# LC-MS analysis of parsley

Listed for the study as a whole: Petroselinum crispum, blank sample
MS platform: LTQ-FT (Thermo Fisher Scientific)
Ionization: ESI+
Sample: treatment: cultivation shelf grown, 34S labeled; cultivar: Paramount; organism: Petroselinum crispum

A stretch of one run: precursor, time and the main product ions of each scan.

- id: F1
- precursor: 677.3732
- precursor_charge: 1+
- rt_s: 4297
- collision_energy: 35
315.2908 <12>
415.2150 <12>
416.4529 <14>
434.3413 <100>
461.9089 <19>
471.2219 <15>
476.1382 <13>
492.4357 <11>
493.0710 <13>
514.0894 <38>
515.3825 <20>
516.5175 <15>
557.3951 <21>
572.4182 <14>
584.7479 <54>
591.7236 <13>
603.2822 <37>
603.8939 <44>
612.4289 <55>
618.1330 <13>
631.2713 <15>
632.3775 <13>
633.7375 <12>
639.9468 <19>
649.4973 <25>
658.8148 <22>
659.5596 <57>
667.7480 <17>

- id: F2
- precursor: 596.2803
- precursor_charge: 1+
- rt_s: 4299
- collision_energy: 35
405.2416 <100>
423.1266 <3>
521.2810 <6>
564.3969 <4>

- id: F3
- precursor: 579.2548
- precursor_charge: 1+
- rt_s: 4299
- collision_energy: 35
281.0207 <14>
300.1561 <33>
339.1842 <6>
356.1284 <7>
364.2957 <7>
368.2473 <15>
383.3384 <9>
385.2408 <41>
392.2896 <8>
394.1099 <10>
404.2228 <12>
409.1708 <7>
410.2396 <23>
411.1862 <25>
415.0097 <7>
427.2015 <18>
433.2145 <100>
450.3706 <25>
453.3252 <7>
488.4716 <7>
516.3838 <11>
519.4537 <10>
534.4484 <20>
535.5126 <7>
544.3707 <12>
560.3753 <8>
561.5596 <45>
562.4129 <85>

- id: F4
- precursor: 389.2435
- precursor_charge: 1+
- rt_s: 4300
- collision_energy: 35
129.9177 <7>
149.9703 <2>
159.0745 <3>
177.0553 <6>
194.9249 <9>
196.0097 <47>
213.1003 <10>
215.2250 <5>
217.1859 <4>
225.1228 <19>
243.2302 <5>
260.2434 <32>
306.2342 <2>
323.2257 <21>
326.2569 <4>
343.2448 <4>
344.3253 <10>
354.2733 <9>
361.4192 <27>
371.2461 <30>
372.3584 <100>

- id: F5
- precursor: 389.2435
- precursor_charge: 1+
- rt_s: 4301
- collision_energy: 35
129.9673 <7>
150.0204 <3>
159.0308 <2>
177.0993 <6>
195.0856 <9>
196.0004 <45>
211.1217 <2>
213.0863 <9>
215.2060 <7>
217.1726 <6>
225.0969 <16>
232.2825 <2>
243.2222 <7>
259.2850 <2>
260.1986 <29>
323.2246 <20>
326.3358 <5>
343.3463 <3>
344.3466 <8>
354.3109 <10>
361.3726 <23>
371.4143 <27>
372.3067 <100>

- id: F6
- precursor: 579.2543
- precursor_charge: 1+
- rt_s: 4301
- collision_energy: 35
281.0915 <16>
282.1716 <9>
300.1333 <30>
348.1601 <10>
356.2535 <9>
364.2855 <9>
365.1802 <8>
366.2554 <9>
368.1306 <22>
385.2460 <49>
386.3975 <11>
392.3079 <10>
404.3065 <16>
409.3341 <9>
410.2062 <16>
411.2634 <26>
427.3093 <19>
432.3885 <9>
433.2962 <100>
450.3644 <26>
519.2744 <20>
520.2485 <10>
533.2894 <9>
534.4083 <21>
544.3900 <12>
561.4460 <38>
562.3139 <91>
569.5650 <8>

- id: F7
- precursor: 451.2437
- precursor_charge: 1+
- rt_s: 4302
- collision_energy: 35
206.8887 <9>
218.1084 <23>
220.9388 <12>
228.0847 <11>
237.1052 <14>
256.8593 <17>
273.1317 <24>
277.2500 <13>
279.1572 <20>
290.3029 <13>
293.1766 <16>
301.2267 <23>
323.3693 <17>
325.0005 <9>
343.3600 <34>
348.1133 <14>
351.1422 <16>
393.3390 <16>
405.2694 <11>
406.2981 <15>
415.1637 <49>
419.3932 <13>
422.4288 <49>
433.2991 <100>
434.4165 <24>

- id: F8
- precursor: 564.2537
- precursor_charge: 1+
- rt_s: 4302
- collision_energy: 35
271.1225 <18>
274.1848 <2>
289.1791 <2>
417.2700 <100>
418.2812 <34>
433.1554 <8>
435.1847 <66>
436.2602 <13>
489.2425 <14>
490.4496 <4>
546.3404 <3>
547.3497 <2>

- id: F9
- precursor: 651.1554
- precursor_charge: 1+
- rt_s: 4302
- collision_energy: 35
271.0584 <100>
433.2299 <5>
519.1917 <67>
521.4507 <3>
565.2117 <6>
632.5432 <5>
633.6280 <5>

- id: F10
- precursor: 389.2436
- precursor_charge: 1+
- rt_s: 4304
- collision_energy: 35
150.0737 <3>
177.1954 <7>
195.0574 <10>
196.0894 <47>
208.0769 <2>
211.1233 <2>
213.0594 <10>
215.2613 <6>
217.1909 <4>
225.1362 <20>
232.2466 <3>
243.2449 <5>
259.2481 <2>
260.2066 <33>
306.2823 <2>
323.3087 <24>
326.4029 <6>
343.2186 <3>
344.2322 <9>
354.3756 <11>
361.4141 <23>
371.2995 <25>
372.2871 <100>

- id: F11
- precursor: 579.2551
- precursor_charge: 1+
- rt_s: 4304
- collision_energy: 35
281.1576 <18>
300.0712 <31>
356.2287 <8>
364.1880 <10>
365.1981 <8>
368.1677 <18>
383.2799 <7>
385.2264 <36>
392.2486 <11>
394.1724 <9>
404.2315 <14>
409.4427 <8>
410.2646 <17>
411.1419 <22>
415.3742 <9>
427.2532 <19>
432.6678 <14>
433.3474 <84>
450.3225 <23>
491.2508 <7>
516.4031 <7>
519.3486 <17>
520.4505 <9>
533.4109 <7>
534.4250 <20>
544.3205 <14>
561.2923 <41>
562.3793 <100>

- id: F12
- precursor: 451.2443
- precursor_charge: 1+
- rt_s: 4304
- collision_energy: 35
176.1620 <8>
177.1151 <14>
217.7544 <15>
277.2802 <9>
283.1329 <9>
311.0049 <9>
312.1630 <7>
323.3214 <11>
349.2736 <19>
361.3156 <8>
369.2899 <9>
373.2173 <8>
379.1444 <8>
386.7065 <20>
389.2703 <8>
391.2811 <28>
401.2344 <11>
404.3511 <9>
405.4508 <7>
415.3271 <11>
418.9940 <11>
419.6855 <9>
423.4055 <46>
431.0992 <12>
433.4040 <100>
434.3593 <28>
435.1815 <12>
441.7815 <21>

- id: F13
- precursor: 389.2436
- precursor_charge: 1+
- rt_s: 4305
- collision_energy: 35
129.9783 <12>
159.9824 <39>
177.1170 <9>
195.1217 <17>
196.0134 <65>
197.1246 <13>
208.0163 <4>
213.1621 <12>
215.2380 <12>
217.1755 <5>
225.1571 <20>
226.1161 <8>
243.2400 <6>
244.2556 <4>
260.2241 <32>
261.2165 <21>
323.2117 <25>
324.2517 <15>
326.3961 <5>
341.3151 <8>
344.2262 <11>
345.3311 <7>
354.2794 <10>
355.4035 <8>
361.3401 <23>
362.3746 <17>
372.3283 <100>
373.3546 <82>

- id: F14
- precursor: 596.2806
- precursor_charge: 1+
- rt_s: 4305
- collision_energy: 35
405.2238 <12>
406.3828 <36>
407.3242 <8>
423.9760 <3>
469.5253 <2>
491.3150 <6>
523.4031 <5>
566.3996 <100>
580.3704 <11>

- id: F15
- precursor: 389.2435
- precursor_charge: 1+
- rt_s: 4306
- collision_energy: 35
130.0351 <9>
141.9916 <3>
150.0614 <4>
160.0249 <20>
177.1052 <8>
195.0798 <12>
196.0500 <50>
197.1041 <9>
213.1495 <12>
215.1645 <7>
217.2375 <5>
225.0973 <18>
243.2079 <7>
260.2189 <33>
261.2476 <9>
306.2374 <3>
323.2588 <22>
324.3124 <6>
326.3263 <4>
344.2689 <9>
345.3317 <4>
354.3103 <10>
355.3452 <4>
361.3161 <22>
362.4088 <9>
371.4201 <27>
372.2874 <100>
373.2546 <38>

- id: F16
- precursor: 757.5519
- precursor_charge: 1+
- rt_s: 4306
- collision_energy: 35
351.1379 <18>
356.7991 <24>
366.1805 <16>
368.3849 <9>
441.4431 <10>
464.4655 <10>
497.6703 <26>
572.5184 <11>
586.6455 <10>
591.6149 <11>
611.4494 <12>
615.1743 <10>
633.1630 <15>
638.4882 <10>
646.4108 <13>
649.0345 <13>
651.1922 <13>
664.3485 <43>
667.7040 <10>
682.4128 <10>
693.0556 <18>
697.7796 <13>
725.3523 <18>
729.4295 <13>
733.6240 <34>
734.3196 <9>
739.1745 <100>
739.9755 <13>

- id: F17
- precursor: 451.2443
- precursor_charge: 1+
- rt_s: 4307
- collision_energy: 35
174.1426 <9>
196.2025 <12>
263.2251 <9>
273.3442 <26>
290.2902 <12>
292.9279 <14>
300.9112 <41>
318.0845 <26>
337.8071 <21>
365.2415 <15>
367.4162 <11>
379.3804 <12>
385.4087 <12>
390.1405 <11>
391.3681 <14>
393.3020 <14>
394.2259 <10>
401.6904 <13>
402.4599 <12>
405.3021 <12>
406.1034 <25>
410.2012 <28>
413.3469 <10>
415.4093 <37>
422.4760 <47>
423.3738 <35>
433.4129 <100>
441.9466 <12>

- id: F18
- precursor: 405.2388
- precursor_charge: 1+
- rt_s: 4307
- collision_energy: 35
129.9746 <2>
217.2151 <2>
225.0944 <6>
231.0615 <3>
249.1191 <2>
258.2571 <5>
259.1190 <2>
276.2790 <3>
342.3009 <3>
355.3363 <3>
359.1595 <3>
360.3343 <3>
369.2505 <9>
370.3547 <8>
387.2557 <100>
388.3081 <29>

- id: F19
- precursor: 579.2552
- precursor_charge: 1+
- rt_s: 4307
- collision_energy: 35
281.1636 <13>
282.1489 <7>
298.0317 <7>
300.1641 <25>
364.2205 <7>
366.2368 <7>
368.2059 <17>
369.1700 <9>
383.1005 <7>
385.2224 <38>
386.3711 <11>
392.1797 <11>
404.2907 <16>
405.2875 <11>
410.2050 <16>
411.2576 <25>
427.1486 <17>
433.2079 <85>
434.3063 <18>
450.3608 <26>
451.4042 <12>
519.3926 <11>
520.3629 <10>
534.4373 <19>
544.3121 <9>
561.2906 <29>
562.3167 <100>
563.2594 <31>

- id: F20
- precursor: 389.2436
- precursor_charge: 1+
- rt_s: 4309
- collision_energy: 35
129.9855 <7>
150.0637 <3>
160.0128 <15>
177.1481 <7>
194.9960 <10>
196.0594 <45>
197.1194 <5>
211.0851 <2>
213.0259 <11>
215.1681 <7>
217.1514 <4>
225.0455 <17>
243.2178 <6>
260.1914 <32>
261.2270 <7>
323.2453 <20>
324.2219 <4>
326.2394 <4>
343.3907 <3>
344.3024 <10>
345.3410 <4>
354.2769 <9>
355.3238 <2>
361.3167 <20>
362.4261 <7>
371.3423 <20>
372.2953 <100>
373.2424 <28>

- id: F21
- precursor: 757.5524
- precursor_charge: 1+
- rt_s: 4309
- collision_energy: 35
368.2261 <70>
375.0310 <30>
401.3735 <34>
419.3607 <23>
425.2316 <21>
443.3284 <23>
446.5367 <20>
462.9160 <42>
479.0917 <45>
482.8025 <27>
497.2707 <23>
506.3463 <23>
541.7899 <42>
594.7951 <30>
625.4930 <53>
627.6883 <50>
682.3651 <44>
690.7366 <32>
697.2734 <59>
712.2452 <44>
712.9026 <52>
716.2213 <34>
721.1972 <34>
724.2194 <90>
725.3342 <57>
727.1030 <42>
737.8358 <25>
739.3420 <100>

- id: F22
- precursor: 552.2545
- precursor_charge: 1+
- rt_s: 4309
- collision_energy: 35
405.2900 <100>
406.3034 <22>
423.1104 <14>
424.2114 <3>
477.2707 <7>
478.2006 <2>
534.3215 <3>

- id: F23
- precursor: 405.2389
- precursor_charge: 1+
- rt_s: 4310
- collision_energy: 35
196.0606 <2>
225.0542 <4>
231.1749 <2>
258.1746 <7>
259.2340 <3>
276.2734 <5>
341.3667 <5>
359.2209 <6>
360.2361 <3>
369.2786 <8>
370.2767 <6>
377.4559 <2>
387.2424 <100>
388.2898 <28>

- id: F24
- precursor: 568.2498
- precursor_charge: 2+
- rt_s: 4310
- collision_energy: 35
181.0058 <13>
310.0029 <16>
388.3494 <25>
397.2847 <12>
403.3766 <9>
420.3658 <12>
421.2637 <8>
429.9360 <15>
492.6551 <20>
493.7939 <21>
494.8962 <30>
502.7988 <15>
503.5919 <28>
504.2061 <12>
521.8157 <18>
523.3805 <11>
524.4246 <10>
530.6205 <40>
532.6542 <10>
549.6837 <50>
550.3776 <63>
558.5067 <52>
559.3323 <100>
706.3633 <24>
808.5344 <10>
809.3854 <8>
825.4139 <9>
826.4466 <56>

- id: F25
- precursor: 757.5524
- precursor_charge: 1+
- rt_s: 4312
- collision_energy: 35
328.3641 <4>
449.3527 <6>
497.4149 <22>
501.5692 <18>
527.9047 <6>
561.7848 <5>
578.7213 <7>
584.5021 <7>
589.2286 <8>
601.5588 <9>
610.3340 <10>
613.3912 <16>
615.4109 <9>
645.7650 <8>
658.4183 <9>
666.2220 <10>
682.3209 <15>
697.7945 <6>
709.5389 <15>
713.1932 <9>
725.4086 <12>
726.2906 <7>
739.3505 <100>
740.0278 <8>
741.8561 <6>

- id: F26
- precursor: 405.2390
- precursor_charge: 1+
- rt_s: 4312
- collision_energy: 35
225.0461 <5>
231.1315 <2>
258.2083 <6>
359.3175 <4>
369.4057 <7>
370.3242 <5>
376.2717 <3>
377.3743 <2>
387.2240 <100>
388.3166 <24>

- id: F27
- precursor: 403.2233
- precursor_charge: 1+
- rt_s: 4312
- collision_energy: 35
130.0298 <4>
165.0725 <2>
172.9675 <2>
191.0452 <7>
195.9946 <7>
209.1430 <2>
211.1322 <25>
225.1481 <2>
231.1487 <4>
234.1188 <7>
257.1741 <4>
262.1671 <3>
274.1976 <27>
279.2134 <3>
287.1680 <3>
288.1943 <2>
291.2885 <7>
292.2705 <3>
340.2358 <5>
357.1922 <9>
358.2572 <8>
367.3166 <6>
368.2967 <22>
375.3734 <22>
385.2755 <35>
386.2976 <100>

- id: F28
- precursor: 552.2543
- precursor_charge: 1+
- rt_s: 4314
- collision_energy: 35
405.2413 <100>
423.0969 <13>
477.2632 <9>
534.3663 <3>

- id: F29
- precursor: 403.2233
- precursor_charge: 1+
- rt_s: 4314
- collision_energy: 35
129.9728 <4>
165.0446 <2>
173.0334 <3>
191.0159 <7>
196.0499 <5>
211.0553 <27>
225.1567 <2>
231.1183 <4>
234.1449 <9>
256.2096 <3>
257.1444 <5>
262.1732 <3>
274.2522 <28>
279.2851 <5>
287.2381 <4>
291.1300 <7>
292.2211 <5>
340.2185 <7>
357.2769 <11>
358.3723 <10>
367.2807 <5>
368.3473 <25>
375.3611 <28>
385.2557 <46>
386.3259 <100>

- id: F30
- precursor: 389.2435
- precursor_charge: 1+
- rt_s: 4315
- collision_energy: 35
129.9894 <7>
145.0723 <2>
146.9461 <2>
150.0680 <3>
160.0374 <8>
177.2080 <7>
195.1255 <10>
196.0547 <45>
211.0896 <3>
213.1592 <11>
215.1907 <7>
217.1409 <5>
225.0955 <18>
232.2419 <2>
243.1811 <7>
260.2549 <32>
261.2641 <4>
306.2807 <2>
323.2833 <21>
343.3412 <3>
344.2843 <11>
345.4031 <2>
354.3177 <10>
361.3516 <24>
362.3473 <3>
371.4549 <27>
372.2980 <100>
373.3290 <13>

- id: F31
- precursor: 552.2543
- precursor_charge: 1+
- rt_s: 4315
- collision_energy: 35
372.2880 <2>
405.2437 <100>
406.2514 <21>
423.1060 <14>
424.1259 <3>
477.2343 <8>
478.2227 <3>
534.2521 <3>

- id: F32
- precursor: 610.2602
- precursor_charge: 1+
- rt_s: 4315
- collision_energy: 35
507.3281 <8>
535.1775 <100>
592.2690 <10>

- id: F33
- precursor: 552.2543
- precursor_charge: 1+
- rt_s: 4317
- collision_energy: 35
372.4337 <2>
405.2350 <100>
423.1281 <11>
477.2508 <8>
534.3434 <3>

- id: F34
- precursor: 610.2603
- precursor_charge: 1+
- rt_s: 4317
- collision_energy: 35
507.3252 <8>
535.1896 <100>
592.1721 <10>

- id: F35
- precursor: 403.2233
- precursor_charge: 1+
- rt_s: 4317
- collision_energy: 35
129.9798 <3>
164.9816 <4>
173.0838 <2>
191.1898 <8>
196.0635 <4>
209.1031 <4>
211.0835 <30>
231.1670 <3>
234.1703 <6>
257.2634 <3>
262.2255 <3>
274.2689 <28>
276.2467 <3>
279.2176 <2>
287.1121 <3>
291.1398 <6>
292.2811 <5>
339.6959 <3>
340.3892 <3>
342.2427 <2>
357.3296 <7>
358.2799 <8>
359.2462 <2>
368.2726 <23>
375.3633 <26>
385.2396 <35>
386.2851 <100>

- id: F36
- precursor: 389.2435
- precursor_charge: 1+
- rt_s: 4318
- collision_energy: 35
129.9927 <6>
150.0787 <2>
160.0900 <9>
177.1606 <7>
195.1365 <10>
196.0466 <45>
197.0467 <2>
211.1306 <2>
213.0869 <11>
215.2283 <6>
217.1917 <4>
225.0528 <16>
232.2336 <2>
243.1895 <5>
260.2608 <28>
261.2920 <5>
323.2411 <21>
326.2913 <4>
343.3768 <2>
344.3070 <9>
345.3723 <2>
354.2552 <11>
361.3219 <22>
371.3330 <20>
372.2987 <100>
373.2246 <14>

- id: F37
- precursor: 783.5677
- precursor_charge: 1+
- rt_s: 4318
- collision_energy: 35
295.1343 <17>
307.9486 <16>
373.3166 <14>
441.4553 <14>
475.3801 <21>
507.4370 <16>
519.3887 <18>
535.1228 <27>
561.4621 <23>
583.5615 <17>
633.2874 <14>
636.9167 <18>
675.2415 <100>
684.5494 <14>
686.5892 <16>
687.6746 <13>
701.4332 <38>
708.3109 <24>
711.2413 <18>
739.6399 <22>
764.5779 <25>
766.4689 <20>
767.9169 <21>
774.4040 <25>

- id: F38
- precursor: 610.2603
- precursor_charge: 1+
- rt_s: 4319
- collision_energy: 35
507.2737 <5>
535.1380 <100>
592.3251 <8>

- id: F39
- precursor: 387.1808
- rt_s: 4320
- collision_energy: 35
118.9731 <17>
126.9617 <24>
129.9993 <6>
137.0258 <4>
144.9227 <5>
203.0729 <4>
215.2049 <12>
223.1890 <9>
232.9688 <7>
234.0543 <7>
245.1908 <7>
249.1289 <38>
258.2344 <100>
263.0737 <43>
265.0362 <44>
268.2313 <5>
281.1038 <84>
283.1895 <5>
296.3101 <7>
324.2269 <14>
329.1217 <4>
341.0592 <10>
342.2751 <5>
358.9988 <25>
368.2759 <9>
369.2868 <46>
370.3021 <49>
378.3352 <6>

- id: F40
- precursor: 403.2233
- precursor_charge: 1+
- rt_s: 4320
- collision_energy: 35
129.9882 <4>
165.0839 <5>
191.1070 <9>
209.1408 <3>
211.1159 <38>
212.1521 <5>
231.1489 <5>
232.1108 <4>
234.1732 <8>
235.1337 <4>
257.2580 <4>
274.2138 <27>
275.2270 <9>
291.1775 <4>
340.4061 <4>
341.3352 <5>
342.2537 <4>
355.2428 <5>
357.4106 <6>
358.3292 <8>
359.3477 <3>
368.2494 <25>
369.3694 <12>
375.2924 <18>
376.4016 <6>
385.2401 <22>
386.2924 <100>
387.2033 <57>

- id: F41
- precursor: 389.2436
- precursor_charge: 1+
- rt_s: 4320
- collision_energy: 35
130.0511 <6>
150.0804 <3>
160.1095 <11>
177.1151 <6>
194.9923 <10>
196.0414 <44>
197.0966 <4>
213.0360 <12>
215.2242 <7>
217.2075 <4>
225.1400 <16>
243.1390 <6>
260.1639 <31>
261.2137 <5>
306.2325 <2>
323.2338 <20>
324.3745 <3>
326.2488 <4>
343.2755 <2>
344.3140 <10>
345.4247 <3>
354.2805 <9>
355.2467 <2>
361.3293 <23>
362.3214 <4>
371.3437 <22>
372.2813 <100>
373.2552 <18>

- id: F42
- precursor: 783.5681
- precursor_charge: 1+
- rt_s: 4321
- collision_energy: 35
431.4412 <20>
531.2864 <26>
578.8315 <76>
661.3194 <22>
673.5950 <20>
697.9147 <40>
701.2927 <42>
707.2635 <24>
708.1590 <24>
724.5832 <22>
751.2625 <37>
751.8986 <44>
759.1906 <18>
764.1970 <22>
765.1519 <100>
766.2197 <76>

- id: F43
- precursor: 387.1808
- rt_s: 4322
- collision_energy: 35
119.0095 <24>
126.9441 <40>
130.0289 <3>
135.1182 <2>
136.9609 <10>
144.9895 <11>
203.1308 <4>
215.1380 <5>
223.1206 <4>
233.0703 <16>
234.1591 <5>
245.1066 <10>
249.0942 <19>
258.2777 <33>
263.0795 <44>
265.1535 <25>
281.1071 <100>
282.7020 <3>
296.0809 <2>
316.8594 <2>
324.2876 <5>
327.1843 <3>
342.2981 <5>
359.3290 <7>
368.2658 <8>
369.1621 <20>
370.3112 <27>
377.4321 <7>

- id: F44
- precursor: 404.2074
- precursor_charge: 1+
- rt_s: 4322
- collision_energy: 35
129.9283 <4>
165.0732 <3>
191.0187 <6>
196.0733 <3>
211.0122 <34>
212.0029 <5>
232.0934 <4>
234.2616 <7>
257.2390 <4>
274.2389 <26>
275.2937 <7>
291.1953 <4>
292.1838 <3>
340.2275 <5>
341.4128 <3>
342.4233 <3>
357.3505 <7>
358.3629 <10>
359.2904 <3>
367.2580 <3>
368.2313 <28>
369.3387 <7>
372.3664 <3>
375.2957 <21>
376.3704 <11>
385.3404 <22>
386.2864 <100>
387.2726 <55>

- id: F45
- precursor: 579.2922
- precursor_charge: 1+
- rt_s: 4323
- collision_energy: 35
300.2081 <6>
383.2955 <4>
384.2681 <3>
385.3207 <2>
401.3240 <31>
411.3804 <2>
412.3474 <4>
429.3081 <100>
433.4276 <4>
439.4161 <3>
446.4180 <4>
447.4233 <6>
449.4517 <6>
450.4349 <8>
560.5480 <3>
561.3915 <17>
562.4451 <21>

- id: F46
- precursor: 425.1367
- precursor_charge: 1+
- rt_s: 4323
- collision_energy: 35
148.0403 <7>
149.0900 <6>
195.0929 <6>
199.9241 <4>
226.7994 <5>
237.1628 <7>
247.2543 <4>
259.1229 <5>
295.7316 <5>
323.2514 <6>
333.2406 <6>
337.3555 <4>
338.3288 <7>
350.2063 <6>
353.9509 <5>
360.2040 <12>
363.3811 <5>
365.2858 <17>
374.2825 <8>
379.1236 <15>
381.2668 <50>
388.9719 <5>
401.8381 <9>
406.4901 <48>
407.3073 <100>
408.3927 <6>
412.3571 <6>
415.8261 <12>

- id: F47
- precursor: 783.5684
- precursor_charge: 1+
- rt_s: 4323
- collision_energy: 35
387.0699 <28>
503.5529 <23>
507.1956 <26>
540.6371 <52>
559.6409 <39>
564.5471 <34>
603.4734 <51>
621.3734 <33>
628.5216 <36>
651.2205 <39>
653.0132 <31>
681.2508 <26>
687.8821 <26>
690.4020 <23>
697.2170 <23>
702.1390 <48>
702.7438 <44>
707.8599 <60>
713.7967 <36>
719.1825 <26>
722.6804 <20>
725.5294 <49>
727.7573 <28>
742.3936 <74>
746.7711 <31>
756.2940 <36>
764.3327 <67>
765.3792 <100>

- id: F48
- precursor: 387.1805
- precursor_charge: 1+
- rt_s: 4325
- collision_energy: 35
118.9898 <33>
126.9985 <40>
129.8904 <4>
134.9362 <3>
136.9678 <7>
144.9963 <18>
157.0497 <2>
184.9831 <2>
203.0056 <3>
213.0094 <2>
215.0630 <3>
233.0185 <27>
234.1481 <11>
245.0634 <15>
249.0711 <15>
258.1812 <22>
262.9805 <65>
265.0898 <33>
281.0434 <100>
288.2901 <2>
342.3255 <4>
345.3915 <2>
351.2427 <2>
359.3087 <5>
368.2758 <17>
369.2523 <16>
370.3333 <14>
377.1115 <2>

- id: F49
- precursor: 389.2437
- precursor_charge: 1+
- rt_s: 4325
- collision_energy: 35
120.9885 <2>
129.9928 <7>
150.0644 <3>
177.1139 <7>
195.0802 <11>
196.0215 <58>
211.0159 <3>
213.1278 <13>
215.2446 <8>
217.2014 <8>
225.1418 <22>
232.2790 <3>
243.2299 <7>
251.1623 <2>
260.2328 <34>
278.2818 <2>
281.2953 <2>
282.1872 <3>
306.2108 <4>
323.2568 <28>
326.3193 <7>
343.3015 <4>
344.3228 <9>
354.3304 <13>
361.3205 <31>
370.6523 <3>
372.3092 <100>

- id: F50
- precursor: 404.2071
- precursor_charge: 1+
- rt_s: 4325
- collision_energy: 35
130.0546 <4>
165.0866 <4>
191.1296 <5>
196.0811 <2>
209.1685 <3>
211.0328 <35>
212.1028 <4>
231.0799 <3>
232.1270 <3>
234.1716 <11>
257.2744 <3>
274.2144 <27>
275.2117 <6>
276.2629 <3>
292.2838 <3>
340.2722 <5>
341.3111 <4>
342.3858 <4>
357.2605 <9>
358.2428 <11>
359.3489 <4>
368.2997 <17>
369.2254 <10>
375.2802 <22>
376.3100 <6>
385.2890 <25>
386.3115 <100>
387.2513 <53>

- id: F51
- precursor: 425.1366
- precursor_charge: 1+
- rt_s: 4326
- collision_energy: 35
128.0106 <11>
151.0072 <15>
160.8946 <11>
251.0074 <10>
253.1171 <11>
263.0413 <17>
273.2831 <20>
286.9904 <47>
298.0032 <13>
319.3756 <20>
324.3221 <25>
338.2474 <17>
343.2365 <24>
363.1864 <13>
364.0083 <12>
365.3123 <33>
371.2360 <17>
377.9139 <12>
380.6786 <60>
381.3167 <90>
382.2899 <15>
388.7876 <20>
396.2075 <47>
404.6697 <9>
406.7034 <67>
407.4240 <100>
408.3207 <15>
423.3715 <17>
